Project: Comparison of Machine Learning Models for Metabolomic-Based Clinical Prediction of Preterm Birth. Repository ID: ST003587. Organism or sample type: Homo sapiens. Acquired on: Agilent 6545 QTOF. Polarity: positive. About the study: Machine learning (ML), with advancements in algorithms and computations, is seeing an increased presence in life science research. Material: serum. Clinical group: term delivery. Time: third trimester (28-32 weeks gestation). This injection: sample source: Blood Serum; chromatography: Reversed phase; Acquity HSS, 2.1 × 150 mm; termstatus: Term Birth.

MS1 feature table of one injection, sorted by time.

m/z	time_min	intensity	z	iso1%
108.052	6.08	5.9e2	-	-
101.096	6.08	5.1e2	-	-
368.209	6.08	7.3e2	-	-
229.144	6.09	3.5e3	1	12
291.118	6.09	9.8e2	-	-
163.568	6.09	8.7e2	-	-
247.153	6.09	6.4e2	-	-
317.193	6.09	6.1e2	-	-
142.122	6.09	5.1e2	-	-
236.128	6.10	6.6e2	-	-
251.125	6.11	2.1e3	-	-
172.133	6.11	6.3e2	-	-
239.162	6.12	2.4e3	-	-
253.104	6.12	8.4e2	-	-
415.125	6.12	4.8e2	-	-
240.162	6.12	5.0e2	-	-
283.151	6.13	3.2e3	1	15
253.140	6.13	1.6e3	-	-
271.151	6.13	3.2e3	1	12
255.120	6.13	8.5e2	-	-
157.085	6.13	5.4e2	-	-
178.086	6.14	8.4e2	-	-
502.357	6.14	5.1e2	-	-
225.110	6.15	1.2e3	-	-
185.117	6.15	4.8e2	-	-
202.099	6.16	2.2e3	-	-
390.221	6.16	6.8e2	-	-
296.147	6.16	6.4e2	-	-
182.117	6.16	5.2e2	-	-
150.091	6.16	4.8e2	-	-
204.100	6.17	3.7e3	1	11
224.081	6.17	6.8e2	-	-
285.095	6.18	2.1e3	-	-
343.171	6.18	6.1e2	-	-
233.076	6.19	6.7e2	-	-
412.235	6.19	4.7e2	-	-
211.094	6.19	1.1e3	-	-
125.095	6.19	1.1e3	-	-
265.141	6.20	1.4e3	-	-
347.159	6.20	9.5e2	-	-
134.547	6.20	6.9e2	-	-
303.119	6.20	1.3e3	-	-
325.161	6.20	6.7e2	-	-
209.079	6.23	5.3e2	-	-
233.115	6.23	3.1e3	1	13
361.218	6.23	5.8e2	-	-
357.188	6.24	3.5e3	1	13
477.266	6.24	5.5e2	-	-
241.141	6.24	2.0e3	-	-
236.129	6.24	7.8e2	-	-
302.232	6.25	1.8e3	1	17
521.292	6.25	6.1e2	-	-
237.109	6.26	2.6e3	1	12
180.048	6.26	1.0e3	-	-
305.136	6.27	8.0e2	-	-
141.091	6.27	5.3e2	-	-
341.193	6.27	5.0e2	-	-
183.149	6.28	2.2e3	-	-
225.146	6.29	1.3e3	-	-
197.079	6.29	1.1e3	-	-
311.182	6.30	8.8e2	-	-
639.391	6.30	2.4e3	1	29
289.102	6.30	7.8e2	-	-
264.157	6.31	9.6e2	-	-
231.099	6.31	7.1e2	-	-
249.109	6.32	1.4e3	-	-
255.120	6.32	1.7e3	-	-
227.127	6.32	1.1e3	-	-
223.094	6.32	9.7e2	-	-
105.033	6.32	5.5e2	-	-
302.032	6.33	7.3e2	-	-
304.028	6.33	5.9e2	-	-
261.110	6.34	2.1e3	1	12
565.318	6.34	6.8e2	-	-
684.420	6.35	4.7e2	-	-
363.216	6.35	1.9e3	1	25
177.090	6.35	4.9e2	-	-
294.168	6.36	5.3e2	-	-
235.130	6.36	3.4e3	1	13
683.417	6.36	1.3e3	-	-
353.203	6.36	9.2e2	2	39
323.145	6.36	5.9e2	-	-
399.177	6.37	1.5e3	1	27
208.075	6.38	2.9e3	2	22
299.146	6.38	2.2e3	-	-
209.115	6.39	3.5e3	1	11
252.156	6.39	1.0e3	-	-
235.094	6.39	2.9e3	1	16
279.156	6.39	1.7e3	1	18
190.086	6.39	7.8e2	-	-
197.115	6.39	7.2e2	-	-
609.343	6.40	5.1e2	-	-
127.073	6.40	4.8e2	-	-
222.146	6.41	1.6e3	-	-
157.078	6.41	7.7e2	-	-
242.115	6.41	7.5e2	-	-
265.104	6.41	5.6e2	-	-
285.130	6.42	1.4e3	-	-
727.443	6.42	7.3e2	1	40
252.124	6.43	1.0e3	-	-
88.509	6.43	5.1e2	-	-
255.193	6.43	1.9e3	-	-
229.040	6.43	6.3e2	-	-
299.182	6.43	5.3e2	-	-
337.162	6.44	2.5e3	1	14
134.096	6.44	2.2e3	-	-
122.096	6.44	1.3e3	-	-
375.216	6.44	1.2e3	-	-
293.195	6.45	1.5e3	-	-
243.157	6.46	2.3e3	1	12
329.156	6.46	1.2e3	-	-
397.229	6.46	1.1e3	-	-
245.131	6.46	1.2e3	-	-
195.099	6.47	1.7e3	-	-
341.193	6.47	5.4e2	-	-
279.120	6.48	1.2e3	-	-
397.731	6.48	4.8e2	-	-
241.177	6.48	1.1e3	-	-
241.104	6.49	9.2e2	-	-
419.243	6.49	8.1e2	2	45
246.242	6.50	1.7e3	-	-
433.275	6.50	2.2e3	1	22
214.143	6.51	9.3e2	-	-
403.229	6.51	5.9e2	-	-
238.178	6.52	2.4e3	1	12
304.028	6.53	1.2e3	-	-
238.149	6.53	9.0e2	-	-
339.177	6.53	7.9e2	-	-
124.551	6.53	6.5e2	-	-
271.151	6.53	5.4e2	-	-
477.302	6.53	3.0e3	-	-
302.031	6.53	1.9e3	-	-
314.232	6.53	9.3e2	-	-
267.156	6.54	7.2e2	-	-
441.255	6.54	7.0e2	-	-
159.116	6.54	6.0e2	-	-
219.175	6.54	9.2e2	-	-
478.305	6.55	6.8e2	-	-
193.120	6.55	2.0e3	-	-
287.182	6.56	6.3e2	-	-
280.188	6.56	6.3e2	-	-
432.256	6.57	2.7e3	-	-
277.141	6.57	1.6e3	-	-
297.130	6.57	1.3e3	-	-
107.085	6.57	8.0e2	-	-
463.271	6.57	5.3e2	-	-
267.120	6.57	1.8e3	1	19
291.120	6.57	5.6e2	-	-
259.130	6.57	5.1e2	-	-
227.104	6.58	2.5e3	-	-
294.167	6.58	1.1e3	-	-
90.008	6.58	7.7e2	-	-
121.088	6.59	2.9e3	-	-
253.141	6.59	2.5e3	1	12
219.099	6.59	1.5e3	-	-
122.096	6.59	1.2e3	-	-
265.177	6.59	5.0e2	-	-
236.162	6.60	5.3e2	-	-
144.138	6.60	2.1e3	-	-
329.192	6.60	6.1e2	-	-
263.125	6.61	2.0e3	-	-
208.133	6.61	1.5e3	-	-
358.183	6.61	6.5e2	-	-
241.141	6.61	5.3e2	-	-
387.235	6.61	3.1e3	1	19
138.091	6.61	5.1e2	-	-
305.134	6.62	9.0e2	-	-
566.357	6.62	8.1e2	-	-
261.169	6.62	7.5e2	-	-
211.133	6.62	5.2e2	-	-
285.166	6.62	1.7e3	-	-
170.575	6.62	6.7e2	-	-
214.144	6.63	1.4e3	-	-
243.158	6.63	1.1e3	-	-
156.138	6.63	7.1e2	-	-
331.209	6.64	1.0e3	-	-
264.164	6.64	8.0e2	-	-
285.130	6.65	1.3e3	-	-
401.167	6.67	2.3e3	1	20
227.126	6.67	1.1e3	-	-
289.096	6.67	8.8e2	-	-
131.001	6.67	5.7e2	-	-
109.101	6.67	2.5e3	-	-
142.562	6.68	1.4e3	-	-
653.407	6.69	3.0e3	-	-
331.151	6.69	6.3e2	-	-
170.154	6.70	1.1e3	-	-
314.165	6.70	8.5e2	-	-
654.410	6.71	8.4e2	-	-
271.115	6.72	1.6e3	-	-
697.432	6.73	1.6e3	1	31
375.234	6.73	1.6e3	-	-
535.307	6.73	4.8e2	-	-
295.151	6.73	3.6e3	1	14
327.177	6.74	2.3e3	1	15
265.177	6.74	9.9e2	-	-
238.144	6.74	6.2e2	-	-
360.713	6.74	5.6e2	-	-
356.279	6.75	1.7e3	1	21
208.134	6.75	9.8e2	-	-
253.177	6.75	7.1e2	-	-
123.091	6.75	4.7e2	-	-
382.224	6.76	1.8e3	-	-
360.211	6.76	1.3e3	-	-
269.172	6.76	6.6e2	-	-
301.162	6.76	6.2e2	-	-
261.109	6.77	1.4e3	-	-
297.130	6.77	9.8e2	-	-
382.726	6.77	7.3e2	-	-
741.459	6.78	9.0e2	-	-
419.260	6.78	8.9e2	-	-
313.197	6.78	5.0e2	-	-
257.172	6.79	1.3e3	-	-
379.123	6.79	7.2e2	-	-
226.974	6.79	5.3e2	-	-
123.081	6.80	1.6e3	-	-
177.089	6.80	8.9e2	-	-
205.083	6.80	5.4e2	-	-
119.960	6.80	5.3e2	-	-
107.966	6.80	4.8e2	-	-
334.237	6.80	3.2e3	1	18
404.237	6.80	1.9e3	2	42
183.101	6.80	1.6e3	-	-
193.120	6.80	1.3e3	-	-
356.219	6.80	6.3e2	-	-
267.120	6.81	1.4e3	-	-
173.164	6.81	5.3e2	-	-
249.146	6.82	1.6e3	-	-
178.123	6.82	5.7e2	-	-
345.188	6.82	4.9e2	-	-
210.146	6.82	2.5e3	-	-
426.250	6.82	1.6e3	2	43
231.099	6.82	1.2e3	-	-
323.182	6.82	5.6e2	-	-
225.110	6.82	4.9e2	-	-
126.549	6.83	7.1e2	-	-
78.997	6.83	6.4e2	-	-
213.111	6.83	5.6e2	-	-
61.509	6.83	4.9e2	-	-
188.165	6.83	1.2e3	-	-
217.081	6.83	7.3e2	-	-
339.177	6.84	5.6e2	-	-
463.286	6.85	6.8e2	-	-
448.264	6.85	1.1e3	-	-
72.937	6.85	6.1e2	-	-
101.949	6.86	5.9e2	-	-
367.203	6.86	4.8e2	-	-
219.175	6.87	9.3e2	-	-
171.117	6.87	5.5e2	-	-
448.765	6.88	5.2e2	-	-
315.177	6.89	3.3e3	1	15
389.214	6.89	9.1e2	-	-
369.141	6.89	7.2e2	-	-
308.184	6.89	5.3e2	-	-
264.158	6.90	1.1e3	-	-
470.277	6.90	1.0e3	-	-
259.054	6.91	9.0e2	-	-
492.289	6.91	6.8e2	-	-
180.138	6.91	5.7e2	-	-
301.198	6.92	3.5e3	1	15
447.272	6.92	6.1e2	-	-
107.086	6.92	5.3e2	-	-
230.175	6.92	3.0e3	1	11
443.194	6.92	1.7e3	-	-
137.096	6.92	9.7e2	-	-
259.085	6.92	9.7e2	-	-
202.120	6.92	7.0e2	-	-
153.091	6.92	6.7e2	-	-
257.047	6.92	6.5e2	-	-
162.068	6.92	5.8e2	-	-
355.172	6.92	5.6e2	-	-
223.130	6.92	5.5e2	-	-
289.140	6.92	5.4e2	-	-
471.193	6.92	5.3e2	-	-
146.565	6.92	5.1e2	-	-
121.101	6.92	5.0e2	-	-
222.101	6.93	3.0e3	2	21
271.151	6.93	2.0e3	-	-
125.096	6.93	1.8e3	-	-
142.056	6.93	1.4e3	-	-
157.122	6.93	1.2e3	-	-
298.073	6.93	1.2e3	-	-
274.049	6.93	8.8e2	-	-
205.084	6.93	8.5e2	-	-
282.101	6.93	5.0e2	-	-
287.080	6.93	9.5e2	-	-
171.102	6.93	7.3e2	-	-
323.145	6.93	7.0e2	-	-
291.120	6.93	6.7e2	-	-
212.019	6.93	5.8e2	-	-
167.065	6.93	4.8e2	-	-
226.180	6.94	3.2e3	1	11
244.190	6.94	2.9e3	1	15
132.549	6.94	1.0e3	-	-
223.094	6.94	1.9e3	-	-
251.162	6.95	1.2e3	-	-
219.138	6.95	5.3e2	-	-
158.154	6.96	1.5e3	-	-
423.199	6.96	1.1e3	-	-
433.240	6.96	5.7e2	-	-
279.039	6.97	7.7e2	-	-
355.208	6.97	5.1e2	-	-
279.120	6.98	9.2e2	-	-
256.130	6.98	7.9e2	-	-
514.302	6.98	5.3e2	-	-
313.161	6.98	1.7e3	-	-
193.120	6.98	7.2e2	-	-
328.247	6.99	4.9e2	-	-
265.104	7.01	1.5e3	-	-
259.131	7.01	5.7e2	-	-
195.099	7.01	4.8e2	-	-
209.151	7.02	1.4e3	-	-
177.007	7.02	4.9e2	-	-
237.109	7.02	1.0e3	-	-
169.086	7.03	1.0e3	-	-
151.148	7.03	7.2e2	-	-
123.116	7.03	5.1e2	-	-
68.993	7.03	1.3e3	-	-
275.126	7.03	4.9e2	-	-
253.141	7.04	1.6e3	1	15
186.149	7.04	9.6e2	-	-
89.008	7.05	6.2e2	-	-
173.164	7.05	5.5e2	-	-
425.309	7.05	5.5e2	-	-
167.107	7.05	5.0e2	-	-
233.115	7.06	3.3e3	1	14
442.336	7.06	7.4e2	-	-
337.197	7.06	7.0e2	-	-
339.141	7.06	4.8e2	-	-
313.198	7.06	1.1e3	-	-
211.132	7.06	4.8e2	-	-
70.013	7.07	2.4e3	-	-
249.146	7.07	1.8e3	1	22
292.152	7.07	1.4e3	-	-
236.162	7.07	1.1e3	-	-
292.190	7.08	7.8e2	-	-
381.188	7.08	6.8e2	-	-
262.113	7.08	5.8e2	-	-
291.120	7.08	2.2e3	-	-
223.131	7.08	4.8e2	-	-
491.316	7.09	1.4e3	1	28
253.104	7.10	2.2e3	-	-
535.344	7.10	1.5e3	-	-
191.164	7.10	7.4e2	-	-
579.370	7.10	2.0e3	1	26
623.396	7.11	2.2e3	1	28
219.099	7.11	6.7e2	-	-
285.203	7.12	8.4e2	-	-
667.422	7.12	2.3e3	1	29
171.138	7.13	6.6e2	-	-
276.198	7.13	5.7e2	-	-
253.178	7.13	2.7e3	-	-
367.218	7.13	1.2e3	-	-
279.120	7.13	9.6e2	-	-
153.128	7.13	7.7e2	-	-
585.269	7.13	5.4e2	-	-
711.448	7.14	1.4e3	-	-
490.298	7.14	2.7e3	-	-
255.157	7.14	8.3e2	-	-
535.286	7.14	8.3e2	-	-
341.193	7.15	2.4e3	1	18
263.125	7.15	2.1e3	-	-
163.075	7.15	2.5e3	1	15
142.041	7.15	8.0e2	-	-
411.245	7.16	1.9e3	2	39
755.474	7.16	9.8e2	1	32
145.065	7.16	8.4e2	-	-
433.760	7.16	7.8e2	-	-
117.070	7.16	7.0e2	-	-
270.206	7.16	6.4e2	-	-
367.720	7.16	5.2e2	-	-
389.233	7.17	1.9e3	2	39
712.452	7.17	4.8e2	-	-
587.309	7.18	1.8e3	1	31
359.137	7.18	1.5e3	-	-
125.096	7.18	9.8e2	-	-
382.144	7.18	9.7e2	-	-
221.154	7.18	5.6e2	-	-
430.780	7.18	5.4e2	-	-
294.159	7.19	2.7e3	2	36
263.161	7.19	2.6e3	1	18
158.154	7.19	1.9e3	-	-
329.103	7.19	1.5e3	-	-
171.101	7.19	1.3e3	-	-
227.059	7.19	1.2e3	-	-
185.570	7.19	1.1e3	-	-
328.096	7.19	1.1e3	-	-
292.211	7.19	5.6e2	-	-
157.070	7.19	2.6e3	-	-
239.164	7.19	1.3e3	-	-
320.183	7.19	8.0e2	-	-
203.095	7.19	5.6e2	-	-
433.259	7.20	2.0e3	-	-
799.500	7.20	5.4e2	-	-
373.219	7.20	3.2e3	1	16
455.271	7.20	1.8e3	2	42
301.198	7.20	1.0e3	-	-
648.334	7.20	7.9e2	-	-
626.352	7.21	1.4e3	1	32
321.166	7.21	8.4e2	-	-
